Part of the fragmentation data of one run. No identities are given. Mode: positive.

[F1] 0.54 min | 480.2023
# peak_mz|Intensity
112.0738|52
120.0810|983
121.0845|88
131.0463|32
140.0691|44
149.0594|87
150.0648|22
153.0543|56
158.0815|57
166.0865|999
167.0899|133
177.0511|25
195.0657|73

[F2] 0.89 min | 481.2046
# peak_mz|Intensity
188.0730|74
259.1209|79
277.0620|57
277.1294|718
278.1309|155
284.1155|42
302.1229|207
307.0095|45
319.1521|999
320.1533|175
481.2035|134

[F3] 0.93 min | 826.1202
# peak_mz|Intensity
188.0703|234
189.0728|34
205.0965|152
206.1003|25
622.0284|999
623.0316|145

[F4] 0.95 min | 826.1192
# peak_mz|Intensity
188.0709|236
189.0729|30
205.0974|131
622.0288|999
623.0318|143
624.0348|22

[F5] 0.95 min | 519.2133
# peak_mz|Intensity
118.0673|21
132.0786|25
144.0805|22
146.0598|153
159.0937|59
163.0391|28
188.0703|999
189.0747|133
205.0969|273
206.1034|25

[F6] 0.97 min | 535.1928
# peak_mz|Intensity
132.0822|23
144.0815|22
146.0601|109
147.0641|30
159.0930|46
188.0702|999
189.0735|149
205.0977|340
206.1007|46

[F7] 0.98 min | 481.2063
# peak_mz|Intensity
188.0708|72
259.1110|43
277.1293|665
278.1340|126
301.1414|57
302.1247|287
319.1516|999
320.1536|224
481.2028|148

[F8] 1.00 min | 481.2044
# peak_mz|Intensity
259.1183|69
277.1305|569
278.1249|88
284.1100|63
302.1242|226
303.1300|39
319.1494|999
320.1552|214
481.2069|140

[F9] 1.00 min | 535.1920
# peak_mz|Intensity
144.0796|40
146.0575|100
147.0650|30
159.0898|23
188.0710|999
189.0722|132
205.0981|259
206.0998|41
353.0813|26

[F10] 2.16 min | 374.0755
# peak_mz|Intensity
117.0336|72
135.0429|192
145.0284|137
163.0388|999
164.0392|58
185.0151|40
189.0054|49
215.0521|79
231.0174|59
249.0283|63
255.0224|52
267.0372|50
273.0273|190
359.0732|43

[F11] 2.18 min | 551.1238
# peak_mz|Intensity
135.0443|79
145.0265|51
163.0382|999
164.0405|74
249.0275|34
273.0275|56
323.0469|33
374.0777|55
377.0831|59
393.0525|52
411.0564|165
423.0820|39
429.0737|187
430.0759|36

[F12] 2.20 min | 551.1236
# peak_mz|Intensity
117.0329|43
135.0440|51
163.0384|999
164.0404|75
231.0231|39
267.0392|40
273.0318|104
374.0765|60
377.0838|64
393.0483|61
405.0700|46
411.0598|146
429.0691|225
447.0765|36

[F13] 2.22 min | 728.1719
# peak_mz|Intensity
163.0381|272
164.0417|32
215.0515|26
355.1021|26
374.0790|45
377.0844|999
378.0860|131
585.1097|25

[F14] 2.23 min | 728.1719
# peak_mz|Intensity
163.0394|296
164.0441|25
215.0531|26
355.1032|44
374.0799|38
377.0837|999
378.0886|104

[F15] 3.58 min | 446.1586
# peak_mz|Intensity
257.0923|105
299.0547|426
300.0633|155
313.0679|106
325.0692|91
329.0666|999
330.0685|206
339.0811|115
353.0657|197
365.0634|124
383.0734|122
395.0729|145
413.0879|276
431.0943|153

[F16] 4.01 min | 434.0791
# peak_mz|Intensity
147.0432|168
153.0194|356
179.0269|27
219.0179|35
237.0230|49
273.0762|999
274.0442|37
274.0811|126
287.0555|444
288.0584|95

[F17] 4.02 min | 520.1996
# peak_mz|Intensity
145.0496|82
149.0713|55
158.9955|74
187.1488|72
195.0199|56
219.0187|129
242.0819|141
279.0402|152
349.1545|58
390.1509|80
441.0901|57
517.2244|999
518.2286|370
518.3185|85

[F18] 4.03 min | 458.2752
# peak_mz|Intensity
84.0813|999
97.0285|95
142.0845|62
144.1020|773
145.1058|75
147.0429|80
175.0393|121
207.0648|191
287.0533|282
288.0584|88
288.1423|618
289.1476|156
306.1609|65
458.2754|873

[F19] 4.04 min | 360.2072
# peak_mz|Intensity
105.0354|999
163.0761|739
174.0717|505
205.0932|443
233.0699|459
249.1146|459
251.0797|744
337.1712|642
337.6720|617

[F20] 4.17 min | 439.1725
# peak_mz|Intensity
158.9974|88
177.0052|112
187.1454|84
191.0383|107
201.0041|126
219.0164|389
237.0292|503
261.0286|266
279.0379|999
280.0432|125
321.0524|169
355.1584|326
373.1687|338
391.1772|147

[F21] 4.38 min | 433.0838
# peak_mz|Intensity
93.0713|24
158.9971|47
185.0423|49
271.1301|999
272.1339|206
273.1389|29
279.0395|25

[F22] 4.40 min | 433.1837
# peak_mz|Intensity
271.1300|999
272.0909|39
272.1336|195
306.1573|36
433.1834|259

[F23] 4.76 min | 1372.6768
# peak_mz|Intensity
129.0544|29
144.1023|39
147.0654|29
450.1989|38
468.2089|209
469.2133|42
612.2503|112
613.2584|38
628.2461|56
630.2620|682
631.2646|169
632.2666|43
776.3231|33
1372.6769|999

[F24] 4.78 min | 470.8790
# peak_mz|Intensity
84.0824|376
85.0286|112
129.0542|89
144.1014|175
147.0661|115
186.1128|107
237.0251|161
279.0404|298
306.1535|274
408.1935|97
432.1907|168
450.2007|206
468.2078|999
469.2066|250

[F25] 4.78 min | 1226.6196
# peak_mz|Intensity
84.0826|34
129.0554|24
144.1026|23
145.0506|24
147.0644|29
306.1555|48
450.1955|90
466.1918|65
468.2077|674
469.2124|120
470.2126|22
614.2678|21
756.4564|20
1226.6194|999

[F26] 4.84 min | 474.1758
# peak_mz|Intensity
93.0719|52
121.0997|72
147.1133|59
201.0091|77
201.1641|90
219.0172|342
237.0287|330
261.0292|213
279.0386|999
280.0454|56
283.0302|65
321.0472|177
335.0670|94
389.0320|64

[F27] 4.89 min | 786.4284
# peak_mz|Intensity
468.2087|838
469.2109|183
593.2375|220
594.2449|373
606.2461|531
607.2515|172
634.2402|826
635.2467|459
636.2546|175
666.2675|633
667.2722|314
757.3095|999
758.3125|335
786.4283|987

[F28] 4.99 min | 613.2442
# peak_mz|Intensity
85.0296|95
129.0549|88
219.0180|76
237.0284|134
261.0271|160
271.2431|78
279.0390|999
280.0425|109
321.0498|290
335.0648|221
347.0296|72
389.0395|185
407.0518|103
489.2536|132

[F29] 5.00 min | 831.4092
# peak_mz|Intensity
146.0606|63
250.1552|999
251.1583|153
293.1283|62
310.1920|102
312.2073|42
338.1871|153
356.1973|174
357.2019|40
474.2037|76
723.3524|82
724.3542|41
829.3935|508
831.4009|83

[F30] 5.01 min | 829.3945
# peak_mz|Intensity
120.0815|40
146.0601|69
250.1552|999
251.1583|153
293.1295|56
310.1922|112
312.2071|49
338.1872|143
339.1892|36
356.1977|133
474.2045|61
723.3521|66
724.3535|30
829.3936|377

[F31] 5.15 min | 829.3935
# peak_mz|Intensity
120.0810|49
146.0601|88
222.1620|52
250.1555|999
251.1583|160
293.1289|60
310.1908|97
312.2072|97
338.1864|179
356.1984|143
723.3502|111
724.3557|70
811.3835|45
829.3949|775

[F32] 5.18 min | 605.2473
# peak_mz|Intensity
85.0295|73
129.0546|62
219.0177|76
237.0280|122
261.0280|189
271.2435|79
279.0390|999
280.0423|97
321.0495|206
335.0645|207
347.0280|59
389.0397|201
407.0520|102
489.2520|76

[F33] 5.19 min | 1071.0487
# peak_mz|Intensity
84.0817|88
129.0543|51
144.1023|89
149.0959|41
277.1446|98
306.1545|105
450.1986|164
466.1948|113
467.1945|31
468.2094|999
469.2126|216
470.2165|37
630.2587|33
1071.0499|877

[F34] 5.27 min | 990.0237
# peak_mz|Intensity
84.0815|98
129.0542|51
144.1019|94
306.1562|157
307.1577|33
450.1983|115
466.1922|116
468.2083|892
469.2116|198
470.2086|41
630.2642|57
908.4834|33
909.0036|47
990.0229|999

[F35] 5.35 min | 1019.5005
# peak_mz|Intensity
84.0823|77
144.1008|67
145.0500|53
306.1555|81
325.1103|44
450.1997|109
466.1955|93
468.2092|442
469.2146|104
684.9887|64
685.3220|84
918.5049|51
937.9660|64
1019.4966|999

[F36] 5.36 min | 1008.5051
# peak_mz|Intensity
111.0438|46
129.0545|74
145.0489|145
147.0649|88
163.0599|121
309.1177|50
325.1139|59
429.2649|63
468.2093|999
469.2114|239
614.2677|162
615.2679|58
918.5099|63
919.5084|43

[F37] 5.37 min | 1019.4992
# peak_mz|Intensity
84.0812|108
144.1009|77
145.0490|40
163.0598|40
306.1568|79
450.1969|67
466.1916|88
468.2091|503
469.2119|93
490.1925|40
684.9848|49
685.3195|38
937.9602|51
1019.4971|999

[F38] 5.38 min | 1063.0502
# peak_mz|Intensity
84.0818|107
85.0302|40
144.1023|110
177.0555|50
306.1547|143
450.1978|148
451.1049|57
466.1931|152
468.2085|999
469.2109|202
470.2154|48
630.2610|54
918.5061|71
1063.0493|682

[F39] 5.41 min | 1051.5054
# peak_mz|Intensity
105.0203|98
121.1028|54
127.0382|129
145.0501|147
231.0527|87
249.0619|172
271.2438|109
429.2673|52
468.2091|999
469.2119|182
614.2684|186
630.2618|79
733.6735|85
734.3414|62

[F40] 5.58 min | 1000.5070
# peak_mz|Intensity
85.0293|44
129.0556|75
145.0497|164
147.0639|90
163.0609|134
271.2438|47
309.1196|49
325.1120|49
395.2561|55
431.2794|85
468.2080|999
469.2127|174
614.2670|135
918.5079|53

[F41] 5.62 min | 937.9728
# peak_mz|Intensity
84.0830|101
127.0405|75
144.1024|90
145.0500|236
147.0652|75
163.0616|185
249.0609|83
306.1591|85
325.1155|101
326.1157|68
466.1954|73
468.2104|416
469.2116|119
937.9718|999

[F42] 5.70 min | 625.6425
# peak_mz|Intensity
331.9522|23
393.9716|46
413.9785|40
415.9738|27
455.9899|36
475.9969|40
477.9914|70
540.0073|162
541.0097|43
558.0165|50
559.0209|21
622.0309|999
623.0334|488
624.0340|83

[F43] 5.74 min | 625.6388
# peak_mz|Intensity
84.0808|23
331.9529|23
393.9703|37
413.9781|27
415.9719|23
455.9885|30
475.9936|35
477.9914|54
540.0074|139
541.0097|46
558.0188|57
622.0310|999
623.0334|467
624.0366|73

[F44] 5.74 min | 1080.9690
# peak_mz|Intensity
85.0284|76
127.0404|67
145.0501|149
271.2451|71
431.2812|168
483.1081|155
543.1165|67
629.1250|999
630.1285|281
751.8458|65
785.3795|340
785.8831|311
786.3807|87
786.8876|89

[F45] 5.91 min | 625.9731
# peak_mz|Intensity
84.0817|25
237.0293|23
279.0388|74
321.0492|30
468.2066|44
475.9944|27
477.9915|28
478.9964|28
540.0065|32
541.0097|82
559.0228|32
622.0310|182
623.0338|999
624.0353|165

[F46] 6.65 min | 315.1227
# peak_mz|Intensity
105.0349|300
149.0590|999
150.0647|98
225.0394|169
226.0411|54

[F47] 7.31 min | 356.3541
# peak_mz|Intensity
338.3453|121
356.3547|999

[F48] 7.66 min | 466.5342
# peak_mz|Intensity
337.2710|47
463.3036|143
464.3059|166
466.5380|999

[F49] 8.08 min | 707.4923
# peak_mz|Intensity
247.2092|22
578.5303|46
579.5319|32
580.5234|24
707.4944|999

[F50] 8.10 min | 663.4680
# peak_mz|Intensity
663.4667|999

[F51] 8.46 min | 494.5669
# peak_mz|Intensity
492.5474|46
494.5674|999

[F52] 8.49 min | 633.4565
# peak_mz|Intensity
148.9955|27
505.3550|116
506.3427|29
631.3610|94
633.4564|999

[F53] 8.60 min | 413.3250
# peak_mz|Intensity
125.0009|65
162.9475|45
163.0177|80
216.9765|51
319.1936|151
337.2055|999
338.2090|279
355.2154|144
410.4756|72
411.4749|59
413.3256|825

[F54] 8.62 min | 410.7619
# peak_mz|Intensity
86.0963|110
125.0061|62
163.0151|151
319.1971|208
321.1996|66
337.2056|999
338.2081|211
355.2148|147

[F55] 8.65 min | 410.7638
# peak_mz|Intensity
124.9993|64
163.0152|104
319.1979|193
320.2018|62
337.2046|999
338.2121|158
355.2158|110

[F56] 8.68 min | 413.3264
# peak_mz|Intensity
125.0010|90
163.0160|88
184.0737|63
198.9680|49
216.9780|49
319.1990|230
337.2060|999
338.2118|213
339.2165|75
340.2239|39
355.2165|178
356.2192|41
410.4677|85
413.3249|599

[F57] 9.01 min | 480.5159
# peak_mz|Intensity
228.2374|46
256.2664|68
480.5164|999

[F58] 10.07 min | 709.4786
# peak_mz|Intensity
148.9970|999
184.0732|57
236.1482|102
262.2526|317
446.3537|145
467.2558|62
498.3781|64
516.4794|72
561.4869|361
562.4893|109
583.4709|549
584.4729|213
587.5058|200
709.4789|758

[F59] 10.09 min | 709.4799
# peak_mz|Intensity
148.9980|999
167.0080|66
184.0744|58
262.2533|103
263.2360|60
446.3534|130
467.2562|105
561.4888|337
562.4919|109
583.4711|732
584.4706|248
587.5058|266
588.5033|61
709.4786|878

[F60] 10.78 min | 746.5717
# peak_mz|Intensity
148.9974|999
167.0083|121
263.2368|112
313.2738|100
467.2521|127
575.5034|939
576.5058|416
599.5023|240
600.5070|168
601.5140|168
602.5215|120
621.4869|577
622.4880|228
623.5022|127

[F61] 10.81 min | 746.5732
# peak_mz|Intensity
148.9970|999
167.0074|94
183.0417|97
263.2358|102
467.2512|159
575.5035|760
576.5067|428
577.5122|92
599.5012|185
600.5071|260
601.5190|167
621.4846|562
622.4914|181
623.5004|164

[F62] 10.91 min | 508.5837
# peak_mz|Intensity
71.0866|28
254.2836|25
492.5507|30
506.5339|179
508.5822|999

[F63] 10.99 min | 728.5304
# peak_mz|Intensity
95.0865|46
109.1013|46
135.1172|50
148.9971|88
183.0415|112
263.2356|128
337.2731|169
338.2775|53
599.5034|999
600.5063|449
601.5182|473
602.5209|161
603.5308|95
725.5018|102

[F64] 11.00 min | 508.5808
# peak_mz|Intensity
506.5273|175
508.5824|999

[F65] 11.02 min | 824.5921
# peak_mz|Intensity
123.0914|97
124.0870|999
125.0816|222
126.0653|28
126.0866|37
183.0395|61
239.2355|29
263.2380|30
313.2735|44
337.2762|28
575.5035|843
576.5115|457
577.5142|103
578.5123|34

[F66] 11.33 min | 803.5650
# peak_mz|Intensity
101.0716|521
124.0889|55
519.2906|125
525.3358|84
551.4977|62
575.4990|108
576.5040|72
599.5069|62
600.5092|51
601.5187|70
799.4841|37
800.4922|131
801.5092|40
803.5667|999

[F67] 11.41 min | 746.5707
# peak_mz|Intensity
148.9971|999
167.0084|68
467.2541|135
575.5042|364
576.5070|180
577.5121|69
599.5051|195
600.5085|137
601.5204|258
602.5250|98
621.4851|409
622.4882|208
623.4999|321
624.5068|96

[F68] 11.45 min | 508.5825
# peak_mz|Intensity
506.5621|159
508.5795|999

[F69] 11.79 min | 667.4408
# peak_mz|Intensity
666.7665|219
667.1029|228
667.4092|422
667.4510|765
667.7865|999

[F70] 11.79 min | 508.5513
# peak_mz|Intensity
256.2600|69
506.5693|147
508.5510|999

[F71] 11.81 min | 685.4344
# peak_mz|Intensity
683.4427|22
685.4350|999

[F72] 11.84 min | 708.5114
# peak_mz|Intensity
439.2024|80
495.2671|628
496.2729|233
551.3296|907
552.3294|395
553.3293|69
578.5234|57
579.5308|86
607.3917|999
608.3957|387
609.3970|100
663.4534|815
664.4577|539
665.4588|118

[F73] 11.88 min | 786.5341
# peak_mz|Intensity
123.0919|107
124.0876|898
125.0817|523
184.0738|999
337.1678|121
551.3283|114
575.5032|287
599.5031|224
600.5035|122
601.5168|428
602.5201|153
603.5359|120
607.3914|94
784.5937|130

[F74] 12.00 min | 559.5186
# peak_mz|Intensity
559.3414|34
559.3940|45
559.5181|999

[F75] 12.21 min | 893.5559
# peak_mz|Intensity
539.2418|999
540.2449|327
541.2472|66
583.2300|33
614.2430|39
615.2574|283
616.2597|80
617.2662|34
893.5527|364

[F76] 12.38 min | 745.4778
# peak_mz|Intensity
148.9969|999
467.2558|145
575.5015|100
599.5028|211
600.5035|80
601.5179|291
602.5165|87
617.4539|81
621.4859|376
622.4888|156
623.5012|397
624.5019|111
743.4594|83
745.4739|384

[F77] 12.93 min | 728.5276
# peak_mz|Intensity
148.9972|748
183.0412|142
263.2363|165
337.2753|124
339.2903|114
577.5164|275
599.5000|930
600.5058|427
601.5179|999
602.5207|434
603.5332|363
604.5358|124
725.5015|665
726.5039|190

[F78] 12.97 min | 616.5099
# peak_mz|Intensity
477.9801|46
540.0054|74
580.4843|87
598.4971|232
599.4927|94
616.5093|999

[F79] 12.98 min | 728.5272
# peak_mz|Intensity
109.1005|112
148.9967|897
183.0413|109
337.2725|166
577.5176|256
578.5215|100
598.4891|104
599.4985|878
600.5037|399
601.5183|999
602.5207|305
603.5292|331
725.5026|714
726.5066|245

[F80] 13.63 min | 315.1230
# peak_mz|Intensity
105.0340|313
106.0352|52
149.0587|999
150.0614|179

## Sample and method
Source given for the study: food metagenome
MS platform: maXis
Study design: Untargeted metabolomics survey of many fruits, vegetables and herbs as part of the Global FoodOmics project. Each food item is extracted with ethanol and profiled by LC-MS/MS, with solvent blanks between samples.
Preparation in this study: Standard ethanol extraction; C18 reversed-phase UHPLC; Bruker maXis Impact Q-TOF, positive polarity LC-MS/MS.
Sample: material: small red bell pepper with peel; extract: ethanol; method: C18 RP-UHPLC, positive mode LC-MS/MS, Bruker maXis Impact
Project: GFOP - Food - Plate2 fruit vegetable
MassIVE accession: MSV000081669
